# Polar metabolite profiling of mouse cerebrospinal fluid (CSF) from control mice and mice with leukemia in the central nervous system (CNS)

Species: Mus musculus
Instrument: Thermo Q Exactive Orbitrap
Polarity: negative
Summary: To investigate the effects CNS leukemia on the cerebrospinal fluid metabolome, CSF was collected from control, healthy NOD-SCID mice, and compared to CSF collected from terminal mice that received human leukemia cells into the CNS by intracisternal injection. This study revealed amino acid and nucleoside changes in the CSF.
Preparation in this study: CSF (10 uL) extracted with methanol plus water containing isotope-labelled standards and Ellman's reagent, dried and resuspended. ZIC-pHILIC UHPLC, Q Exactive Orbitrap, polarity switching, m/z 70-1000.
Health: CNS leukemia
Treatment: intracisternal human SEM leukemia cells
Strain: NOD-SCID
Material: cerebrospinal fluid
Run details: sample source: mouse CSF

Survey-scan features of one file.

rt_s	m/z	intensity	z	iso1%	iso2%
711	392.978	5.7e5	-	-	-
711	301.057	5.7e5	-	-	-
711	321.009	5.2e5	-	-	-
711	173.026	5.0e5	-	-	-
711	324.058	4.2e5	-	-	-
711	651.077	4.0e5	-	-	-
713	290.948	3.2e6	1	15	14
713	128.968	2.9e6	-	-	-
713	335.063	2.8e6	-	-	-
713	418.960	2.2e6	-	-	-
713	89.010	1.2e6	-	-	-
713	166.975	1.2e6	-	-	-
713	232.015	8.7e5	-	-	-
713	307.030	8.3e5	-	-	-
713	361.023	7.4e5	-	-	-
713	244.015	5.4e5	-	-	-
713	234.031	4.4e5	-	-	-
713	88.995	4.3e5	-	-	-
715	204.980	4.7e6	1	7	-
715	277.001	2.0e6	-	-	-
715	340.982	1.8e6	1	13	-
715	410.991	9.2e5	-	-	-
715	323.007	8.6e5	-	-	-
715	178.983	8.3e5	-	-	-
715	166.966	6.7e5	-	-	-
715	276.005	5.4e5	-	-	-
715	186.965	4.6e5	-	-	-
715	306.926	4.5e5	-	-	-
716	221.939	4.0e6	-	-	-
716	233.011	3.9e6	-	-	-
716	299.917	3.3e6	1	31	-
716	221.943	3.2e6	-	-	-
716	364.053	2.1e6	-	-	-
716	200.953	1.7e6	-	-	-
716	154.947	1.2e6	-	-	-
716	203.984	1.1e6	-	-	-
716	149.955	1.1e6	-	-	-
716	131.999	1.1e6	-	-	-
716	200.965	9.1e5	-	-	-
716	305.063	6.5e5	-	-	-
716	220.951	6.1e5	-	-	-
716	164.057	5.3e5	-	-	-
716	171.030	4.5e5	-	-	-
716	255.015	4.3e5	-	-	-
716	419.961	4.1e5	-	-	-
716	129.969	4.0e5	-	-	-
717	222.937	3.3e6	-	-	-
717	300.914	2.6e6	-	-	-
718	278.016	2.6e6	1	11	-
718	226.932	2.0e6	-	-	-
718	222.944	1.9e6	-	-	-
718	338.967	1.4e6	1	12	-
718	261.006	1.3e6	-	-	-
718	296.026	1.1e6	-	-	-
718	205.036	1.1e6	-	-	-
718	301.021	9.3e5	-	-	-
718	202.942	7.5e5	-	-	-
718	617.155	6.0e5	1	26	-
718	144.946	5.8e5	-	-	-
718	114.984	5.6e5	-	-	-
718	334.023	4.7e5	-	-	-
718	337.061	4.7e5	-	-	-
718	186.969	4.0e5	-	-	-
718	328.928	4.0e5	-	-	-
719	376.895	1.5e6	1	14	-
719	304.012	1.4e6	-	-	-
719	242.031	1.4e6	1	11	-
719	210.972	1.3e6	-	-	-
719	286.001	9.0e5	-	-	-
719	185.009	8.1e5	-	-	-
719	203.001	5.7e5	-	-	-
719	403.033	5.0e5	-	-	-
719	209.976	4.4e5	-	-	-
719	282.957	4.1e5	-	-	-
720	288.950	4.7e5	-	-	-
721	269.015	8.7e5	-	-	-
721	285.026	8.6e5	-	-	-
721	289.001	8.3e5	-	-	-
721	246.062	6.2e5	-	-	-
721	425.094	5.2e5	-	-	-
721	494.079	4.3e5	-	-	-
723	243.051	5.9e5	-	-	-
723	194.941	4.3e5	-	-	-
724	346.993	4.1e5	-	-	-
724	204.999	1.3e6	-	-	-
724	306.999	1.1e6	-	-	-
724	152.035	6.4e5	-	-	-
724	272.919	5.7e5	-	-	-
725	276.036	4.9e6	-	-	-
725	233.050	1.0e6	-	-	-
726	304.983	3.8e6	1	9	4
726	423.023	2.8e6	1	14	-
726	492.933	2.8e6	-	-	-
726	257.982	1.7e6	-	-	-
726	379.033	1.5e6	-	-	-
726	364.992	1.3e6	1	19	-
726	422.027	7.8e5	-	-	-
726	393.013	7.3e5	-	-	-
726	236.938	6.9e5	-	-	-
726	153.990	6.8e5	-	-	-
